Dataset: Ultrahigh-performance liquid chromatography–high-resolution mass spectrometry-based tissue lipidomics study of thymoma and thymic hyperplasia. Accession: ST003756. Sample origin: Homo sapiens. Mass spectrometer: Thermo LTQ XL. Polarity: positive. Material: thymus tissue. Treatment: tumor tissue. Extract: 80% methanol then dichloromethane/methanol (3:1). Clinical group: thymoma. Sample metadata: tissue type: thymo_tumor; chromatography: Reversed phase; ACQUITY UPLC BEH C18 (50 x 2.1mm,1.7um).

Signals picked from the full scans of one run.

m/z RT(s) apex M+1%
833.628 340 1.6e4 -
832.645 340 1.2e4 53
542.541 340 1.1e4 -
539.161 340 1.1e4 -
429.419 340 1.0e4 -
782.548 341 5.2e4 -
740.560 341 5.1e4 -
814.558 341 3.2e4 -
384.358 341 1.9e4 -
784.513 342 2.4e4 50
431.411 342 2.4e4 -
767.687 342 1.6e4 -
822.600 343 7.8e4 44
631.496 343 2.6e4 49
586.438 343 2.3e4 -
741.563 343 2.3e4 -
789.546 343 2.0e4 -
756.600 343 1.5e4 58
815.561 343 1.5e4 -
757.534 343 1.5e4 -
603.465 344 1.1e4 -
430.381 345 9.6e4 28
811.530 345 2.6e4 -
756.611 345 1.7e4 45
772.529 346 9.8e4 48
928.590 346 4.2e4 -
756.532 346 3.2e4 -
768.574 346 1.8e4 -
814.536 346 1.5e4 57
842.589 347 5.6e4 58
538.162 347 3.6e4 -
900.558 347 1.4e4 -
756.467 347 1.2e4 -
756.623 347 1.1e4 -
338.335 347 1.1e4 -
369.352 348 3.7e4 21
429.335 348 1.4e4 -
587.441 348 1.1e4 -
965.997 348 1.1e4 -
565.386 348 1.0e4 -
